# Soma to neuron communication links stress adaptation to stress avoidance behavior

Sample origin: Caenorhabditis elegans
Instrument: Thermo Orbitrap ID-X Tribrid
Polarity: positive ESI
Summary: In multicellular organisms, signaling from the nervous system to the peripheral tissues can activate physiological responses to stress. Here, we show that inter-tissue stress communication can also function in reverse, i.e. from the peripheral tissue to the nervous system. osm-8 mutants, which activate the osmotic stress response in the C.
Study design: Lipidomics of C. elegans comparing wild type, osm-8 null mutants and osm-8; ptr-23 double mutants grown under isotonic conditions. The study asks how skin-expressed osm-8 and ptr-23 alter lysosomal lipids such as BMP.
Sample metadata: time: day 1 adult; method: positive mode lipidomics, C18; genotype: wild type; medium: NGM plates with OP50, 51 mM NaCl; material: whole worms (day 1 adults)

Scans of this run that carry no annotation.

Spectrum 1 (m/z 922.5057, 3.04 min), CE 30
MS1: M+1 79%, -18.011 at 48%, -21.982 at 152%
m/z|Relative intensity
184.073|100

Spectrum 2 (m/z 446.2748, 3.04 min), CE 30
m/z|Relative intensity
72.880|25
88.112|86
111.119|28
123.117|85
184.073|40
184.132|54
184.169|28
202.107|38
284.684|100
285.186|64
334.728|82
413.709|32

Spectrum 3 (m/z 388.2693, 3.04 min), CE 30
m/z|Relative intensity
57.113|23
75.669|23
88.112|100
93.837|27
184.074|32
238.114|24

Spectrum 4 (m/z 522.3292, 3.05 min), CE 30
m/z|Relative intensity
184.073|100

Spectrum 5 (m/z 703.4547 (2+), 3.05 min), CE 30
m/z|Relative intensity
166.159|28
184.073|48
202.107|41
216.123|58
298.202|41
312.715|43
341.244|20
423.321|17
485.285|20
495.344|19
541.346|18
636.932|24
703.454|100
1107.708|22

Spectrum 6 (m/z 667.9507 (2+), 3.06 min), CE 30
m/z|Relative intensity
166.158|6
184.170|33
285.182|7
375.767|10
385.269|7
476.317|14
476.821|7
517.356|30
517.857|17
617.906|19
618.405|10
667.950|100
868.555|13
1151.730|8

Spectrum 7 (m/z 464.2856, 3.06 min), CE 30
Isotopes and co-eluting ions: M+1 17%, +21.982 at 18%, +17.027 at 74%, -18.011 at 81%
m/z|Relative intensity
60.924|54
88.112|62
91.876|52
97.065|76
115.075|59
184.073|100
212.891|45
264.815|55

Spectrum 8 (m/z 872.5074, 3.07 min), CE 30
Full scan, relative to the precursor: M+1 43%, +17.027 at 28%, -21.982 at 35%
m/z|Relative intensity
184.073|100

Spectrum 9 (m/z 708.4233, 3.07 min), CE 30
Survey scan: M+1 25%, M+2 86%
m/z|Relative intensity
184.052|5
184.073|100

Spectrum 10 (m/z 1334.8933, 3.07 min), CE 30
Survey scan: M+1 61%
m/z|Relative intensity
166.159|7
184.170|50
202.109|5
285.180|8
302.196|5
385.270|15
467.344|11
650.430|3
668.451|11
750.526|9
951.620|8
1033.708|12
1234.809|8
1334.894|100

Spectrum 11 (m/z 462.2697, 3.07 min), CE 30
m/z|Relative intensity
88.112|100
99.045|45
102.128|46
136.921|39

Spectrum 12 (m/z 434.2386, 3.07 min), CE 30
m/z|Relative intensity
70.309|79
88.112|98
113.726|83
115.075|100
197.396|79
403.983|79

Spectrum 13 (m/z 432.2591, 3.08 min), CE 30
m/z|Relative intensity
63.671|29
80.417|39
88.112|100
92.380|33
119.085|93
152.729|35
154.504|34
383.346|34

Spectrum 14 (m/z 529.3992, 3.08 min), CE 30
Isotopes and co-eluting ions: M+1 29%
m/z|Relative intensity
184.073|100

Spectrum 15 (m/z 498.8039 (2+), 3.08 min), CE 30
m/z|Relative intensity
104.107|18
123.117|34
184.073|21
202.107|22
216.123|100
284.187|10
284.684|24
285.184|14
291.194|15
391.743|74
392.245|20
485.284|19
498.803|36
699.407|26

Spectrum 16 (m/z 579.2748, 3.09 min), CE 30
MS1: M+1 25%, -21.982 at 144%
m/z|Relative intensity
184.074|6
439.535|3
492.320|2
561.261|4
579.274|100

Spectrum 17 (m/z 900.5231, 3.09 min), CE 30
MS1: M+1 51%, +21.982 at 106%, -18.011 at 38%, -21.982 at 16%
m/z|Relative intensity
184.073|100

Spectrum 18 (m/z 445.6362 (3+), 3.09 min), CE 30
m/z|Relative intensity
156.891|18
202.108|19
254.627|19
284.684|58
334.729|64
335.229|45
412.274|32
412.607|36
445.638|100
454.855|19
585.376|38
629.289|18
1132.362|19
1332.323|18

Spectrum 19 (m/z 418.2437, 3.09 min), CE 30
m/z|Relative intensity
88.112|100
97.065|71
99.044|64
105.035|59
173.073|60
206.986|55
215.895|48
268.913|51
334.268|62

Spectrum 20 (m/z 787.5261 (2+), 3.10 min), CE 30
m/z|Relative intensity
166.160|9
184.073|100
184.170|20
202.108|11
285.182|13
341.244|20
423.324|9
476.319|18
476.822|12
517.356|10
618.413|13
787.528|59
868.559|11
1151.729|12

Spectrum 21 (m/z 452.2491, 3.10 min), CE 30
m/z|Relative intensity
89.060|88
99.044|51
133.087|53
155.086|46
184.073|100
239.150|50

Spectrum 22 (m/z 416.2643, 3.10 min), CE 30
m/z|Relative intensity
51.948|38
57.977|36
59.060|57
88.112|87
119.086|54
283.263|100

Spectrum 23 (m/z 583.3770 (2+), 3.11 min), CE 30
m/z|Relative intensity
123.117|19
184.169|26
202.107|13
216.123|73
285.182|11
325.722|16
334.727|13
375.766|21
432.783|26
476.317|25
476.817|14
533.334|17
583.377|100
868.552|24

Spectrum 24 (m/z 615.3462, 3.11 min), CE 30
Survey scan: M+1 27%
m/z|Relative intensity
89.060|100
119.029|27
133.086|93
184.073|33

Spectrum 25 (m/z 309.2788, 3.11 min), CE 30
m/z|Relative intensity
56.976|68
81.943|76
97.102|96
109.101|99
123.080|100
156.053|79
309.281|92

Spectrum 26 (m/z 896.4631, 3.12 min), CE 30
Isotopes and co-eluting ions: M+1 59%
m/z|Relative intensity
99.081|4
155.107|5
184.073|100
185.078|9
225.112|71
225.137|6
395.206|22
637.327|4
713.437|30
837.435|6

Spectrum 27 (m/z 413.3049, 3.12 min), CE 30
m/z|Relative intensity
85.014|33
323.852|34
395.295|46
413.305|100

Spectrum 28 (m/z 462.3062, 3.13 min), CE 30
m/z|Relative intensity
59.060|54
88.112|100
99.045|58
102.127|94
115.075|68
123.080|71
414.657|58

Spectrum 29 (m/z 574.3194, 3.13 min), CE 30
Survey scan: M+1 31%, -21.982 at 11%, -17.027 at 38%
m/z|Relative intensity
76.872|4
88.112|5
94.009|5
96.020|5
97.064|4
119.085|100
121.018|4
133.837|4
257.797|4
305.708|4
316.296|5
337.738|5
482.906|4
556.060|5

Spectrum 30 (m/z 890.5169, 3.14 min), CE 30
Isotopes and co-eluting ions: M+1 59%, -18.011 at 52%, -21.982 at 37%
m/z|Relative intensity
184.073|100

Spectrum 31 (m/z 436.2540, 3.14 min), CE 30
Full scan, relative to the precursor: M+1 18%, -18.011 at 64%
m/z|Relative intensity
114.933|91
123.081|100
123.116|84
273.228|99

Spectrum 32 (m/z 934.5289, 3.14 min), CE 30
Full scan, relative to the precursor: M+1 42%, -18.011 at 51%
m/z|Relative intensity
184.053|5
184.073|100

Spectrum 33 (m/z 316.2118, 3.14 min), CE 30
m/z|Relative intensity
74.060|89
102.091|79
111.044|100
111.081|76
239.126|69
298.275|82
316.213|93

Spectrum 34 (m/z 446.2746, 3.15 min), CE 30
m/z|Relative intensity
88.112|100
123.081|48
184.074|59
285.183|57

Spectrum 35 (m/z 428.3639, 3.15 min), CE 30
m/z|Relative intensity
62.124|78
88.112|74
310.280|100

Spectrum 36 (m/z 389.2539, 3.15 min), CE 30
m/z|Relative intensity
59.060|55
59.069|33
123.117|100
143.094|79
169.086|43
184.134|86
184.168|34
202.107|87
216.122|58
317.883|32

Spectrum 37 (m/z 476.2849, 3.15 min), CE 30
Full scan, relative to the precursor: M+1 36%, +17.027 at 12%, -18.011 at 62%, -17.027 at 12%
m/z|Relative intensity
59.060|100
75.913|70
85.065|76
123.082|75
202.109|87
215.132|67
334.729|76
433.232|93
444.802|93

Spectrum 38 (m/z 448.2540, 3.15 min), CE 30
m/z|Relative intensity
88.112|100
99.858|20
109.101|22
111.080|22

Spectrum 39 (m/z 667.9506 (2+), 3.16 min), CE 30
m/z|Relative intensity
184.074|12
184.170|26
375.767|9
426.271|8
476.319|15
476.819|11
485.320|9
517.357|24
517.861|16
609.316|10
617.909|17
667.951|100
868.549|12
1151.720|9

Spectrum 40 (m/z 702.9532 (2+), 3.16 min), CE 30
m/z|Relative intensity
166.159|19
184.073|100
202.107|21
216.123|27
284.188|12
298.201|22
312.715|35
341.243|14
423.322|12
485.289|12
541.349|14
636.933|16
702.953|87
1107.701|17

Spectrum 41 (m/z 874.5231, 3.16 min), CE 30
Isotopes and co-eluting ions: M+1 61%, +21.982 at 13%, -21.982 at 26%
m/z|Relative intensity
184.073|100

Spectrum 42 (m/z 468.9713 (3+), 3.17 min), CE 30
m/z|Relative intensity
202.108|78
212.165|37
216.124|87
283.174|54
284.184|31
284.684|47
312.716|97
391.746|38
397.600|85
397.931|46
468.971|100
485.286|35
541.343|39
554.357|47

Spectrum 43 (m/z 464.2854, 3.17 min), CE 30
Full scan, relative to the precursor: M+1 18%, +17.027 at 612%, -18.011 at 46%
m/z|Relative intensity
60.510|74
63.259|79
71.837|77
88.112|100
108.575|69
115.075|65
132.452|71
145.932|69
151.656|80

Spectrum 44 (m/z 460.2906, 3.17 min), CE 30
m/z|Relative intensity
79.921|44
88.112|67
119.086|100
152.077|41
430.845|45

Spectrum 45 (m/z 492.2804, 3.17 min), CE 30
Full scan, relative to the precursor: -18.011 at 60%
m/z|Relative intensity
95.085|83
99.044|100
354.371|66
363.171|98
371.194|74

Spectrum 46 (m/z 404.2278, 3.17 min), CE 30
m/z|Relative intensity
87.895|30
88.112|100
97.064|49
221.153|28

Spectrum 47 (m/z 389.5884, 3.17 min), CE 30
m/z|Relative intensity
59.060|55
88.112|70
121.101|52
123.080|62
123.117|100
143.094|81
169.086|54
202.107|71
205.784|68

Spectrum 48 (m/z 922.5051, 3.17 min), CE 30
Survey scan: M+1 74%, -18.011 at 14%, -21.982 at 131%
m/z|Relative intensity
184.073|100

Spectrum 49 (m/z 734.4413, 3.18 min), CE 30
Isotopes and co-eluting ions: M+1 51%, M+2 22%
m/z|Relative intensity
184.052|5
184.073|100

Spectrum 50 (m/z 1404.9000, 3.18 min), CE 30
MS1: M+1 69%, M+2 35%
m/z|Relative intensity
166.158|39
184.073|12
216.124|15
265.199|6
285.182|9
298.201|40
341.244|10
423.321|9
581.379|31
706.507|28
989.686|15
1147.733|7
1382.328|6
1404.902|100

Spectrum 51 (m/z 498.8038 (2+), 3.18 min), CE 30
m/z|Relative intensity
123.117|38
159.065|11
202.107|28
216.123|100
217.126|10
284.185|10
284.685|19
285.184|15
291.194|13
391.744|53
392.246|25
485.286|19
498.803|36
699.402|30

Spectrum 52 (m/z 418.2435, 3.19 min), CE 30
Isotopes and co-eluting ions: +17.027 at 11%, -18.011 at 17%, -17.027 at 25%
m/z|Relative intensity
68.954|81
97.065|79
104.074|76
113.143|68
123.081|100
136.047|64

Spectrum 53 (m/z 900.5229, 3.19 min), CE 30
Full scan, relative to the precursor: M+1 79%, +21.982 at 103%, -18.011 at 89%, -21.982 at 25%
m/z|Relative intensity
184.073|100

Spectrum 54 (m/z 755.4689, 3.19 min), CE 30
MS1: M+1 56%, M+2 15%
m/z|Relative intensity
84.081|28
123.117|32
159.068|11
184.073|57
216.123|100
258.170|94
285.182|24
291.318|11
298.201|27
340.248|33
499.303|14
541.347|18
677.042|11
755.470|56

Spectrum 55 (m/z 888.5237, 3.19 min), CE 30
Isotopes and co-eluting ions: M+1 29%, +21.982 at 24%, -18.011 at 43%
m/z|Relative intensity
184.073|100

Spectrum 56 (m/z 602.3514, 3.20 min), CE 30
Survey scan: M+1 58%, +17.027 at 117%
m/z|Relative intensity
67.943|76
119.085|91
184.074|100
456.998|96
472.965|90

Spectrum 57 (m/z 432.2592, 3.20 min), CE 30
m/z|Relative intensity
76.509|46
79.247|45
88.112|100
97.065|56
110.698|47
125.105|45
182.636|44
196.404|44
240.564|42

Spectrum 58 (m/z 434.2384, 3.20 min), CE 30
m/z|Relative intensity
88.112|91
97.065|81
99.044|100
342.999|87

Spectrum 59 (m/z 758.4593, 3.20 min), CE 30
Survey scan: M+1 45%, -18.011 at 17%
m/z|Relative intensity
184.073|100
758.463|5

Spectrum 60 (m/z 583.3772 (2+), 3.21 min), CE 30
m/z|Relative intensity
123.117|20
184.169|11
202.107|15
216.123|29
284.683|17
325.723|12
334.728|22
375.767|21
426.272|11
476.317|46
476.819|24
533.332|12
583.378|100
868.553|12

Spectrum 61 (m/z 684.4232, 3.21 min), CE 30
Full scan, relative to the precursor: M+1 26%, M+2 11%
m/z|Relative intensity
184.073|100
684.419|5

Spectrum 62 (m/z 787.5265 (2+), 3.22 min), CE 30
m/z|Relative intensity
166.159|23
184.073|87
184.170|24
341.245|21
476.320|13
517.360|18
617.909|17
636.936|12
750.526|24
751.529|85
787.528|100
868.542|10
1151.735|13
1204.201|9

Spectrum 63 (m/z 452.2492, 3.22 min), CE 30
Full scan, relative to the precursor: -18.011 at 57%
m/z|Relative intensity
89.060|100
133.086|65
184.074|81
225.825|56

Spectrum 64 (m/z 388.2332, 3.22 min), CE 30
m/z|Relative intensity
77.071|43
83.085|42
88.112|98
92.096|39
99.044|63
184.073|100
344.805|42

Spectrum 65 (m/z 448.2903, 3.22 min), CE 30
m/z|Relative intensity
88.112|100
97.065|41
378.304|52
399.952|45

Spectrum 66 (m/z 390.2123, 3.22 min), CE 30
m/z|Relative intensity
88.112|100
99.045|77
169.087|64
175.932|68

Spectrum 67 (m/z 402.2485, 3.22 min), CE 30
m/z|Relative intensity
55.999|44
88.112|56
93.944|38
283.263|100
327.850|48

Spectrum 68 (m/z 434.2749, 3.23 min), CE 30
m/z|Relative intensity
71.300|83
73.523|100
97.064|99
202.305|100

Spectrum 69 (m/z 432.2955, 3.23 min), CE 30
m/z|Relative intensity
88.112|84
97.065|100
345.913|72
397.693|70

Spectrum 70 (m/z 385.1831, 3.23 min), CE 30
m/z|Relative intensity
85.101|64
97.064|100
112.100|73

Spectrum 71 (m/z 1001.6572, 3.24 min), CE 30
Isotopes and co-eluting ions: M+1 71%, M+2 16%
m/z|Relative intensity
105.100|4
184.073|81
210.944|5
289.718|4
504.346|19
522.356|100
523.353|4
703.457|5

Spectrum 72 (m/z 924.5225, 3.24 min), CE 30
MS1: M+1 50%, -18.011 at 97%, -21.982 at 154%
m/z|Relative intensity
184.073|100

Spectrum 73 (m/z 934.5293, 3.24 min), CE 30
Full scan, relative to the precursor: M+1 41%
m/z|Relative intensity
184.073|100
339.292|5

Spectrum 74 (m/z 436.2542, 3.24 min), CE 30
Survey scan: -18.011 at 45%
m/z|Relative intensity
56.062|87
74.908|100
167.958|100
298.840|92
299.011|83
307.990|82
310.340|85

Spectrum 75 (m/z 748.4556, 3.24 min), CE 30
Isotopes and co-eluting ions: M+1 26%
m/z|Relative intensity
184.073|100

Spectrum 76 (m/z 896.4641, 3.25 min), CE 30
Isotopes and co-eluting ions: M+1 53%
m/z|Relative intensity
99.080|4
153.091|6
155.107|9
184.073|52
225.112|100
395.206|35
713.440|15

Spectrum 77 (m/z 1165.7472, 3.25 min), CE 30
m/z|Relative intensity
176.084|21
184.073|46
184.170|30
185.876|22
234.228|18
427.116|20
642.986|20
750.524|23
1165.745|100

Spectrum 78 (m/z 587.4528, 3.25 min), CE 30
m/z|Relative intensity
98.117|19
104.107|89
105.983|18
184.073|100
202.085|21
366.152|16
505.845|17
529.400|81

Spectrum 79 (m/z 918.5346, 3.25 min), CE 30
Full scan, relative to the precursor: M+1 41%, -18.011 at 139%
m/z|Relative intensity
184.073|100

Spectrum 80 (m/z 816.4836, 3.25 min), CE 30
m/z|Relative intensity
184.073|100

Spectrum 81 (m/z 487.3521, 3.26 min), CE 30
m/z|Relative intensity
82.145|6
346.334|100

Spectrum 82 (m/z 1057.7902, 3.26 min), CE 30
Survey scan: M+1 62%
m/z|Relative intensity
184.073|83
511.389|15
529.399|100
530.401|4

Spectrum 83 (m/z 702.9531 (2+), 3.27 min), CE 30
m/z|Relative intensity
184.073|100
188.331|5
333.763|4
466.535|4
702.957|9

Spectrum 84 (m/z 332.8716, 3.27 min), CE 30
m/z|Relative intensity
57.070|79
71.085|64
89.060|70
123.117|95
143.095|100
169.086|80
189.218|63
202.108|96
286.338|62
304.689|62

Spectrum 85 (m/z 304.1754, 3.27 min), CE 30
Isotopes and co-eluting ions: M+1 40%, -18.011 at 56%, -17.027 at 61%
m/z|Relative intensity
116.993|77
130.942|81
139.036|68
300.876|100

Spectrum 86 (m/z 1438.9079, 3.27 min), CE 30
m/z|Relative intensity
184.074|100
206.859|37
324.778|32
339.291|59
537.426|35
986.756|32

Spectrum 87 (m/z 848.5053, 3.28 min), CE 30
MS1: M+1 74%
m/z|Relative intensity
184.073|100

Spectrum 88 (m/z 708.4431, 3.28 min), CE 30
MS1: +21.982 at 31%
m/z|Relative intensity
184.073|100
658.404|4

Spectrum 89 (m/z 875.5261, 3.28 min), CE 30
m/z|Relative intensity
184.073|100
185.076|5

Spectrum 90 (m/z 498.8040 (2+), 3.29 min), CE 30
m/z|Relative intensity
123.117|47
184.133|14
202.107|28
216.123|85
284.185|12
284.683|72
285.184|28
291.193|17
298.201|10
391.743|100
392.245|38
485.286|19
498.804|46
699.405|23

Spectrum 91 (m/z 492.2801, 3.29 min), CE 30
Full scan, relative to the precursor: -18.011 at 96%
m/z|Relative intensity
99.044|36
146.982|100
308.314|34
346.333|56
363.170|46
449.199|45
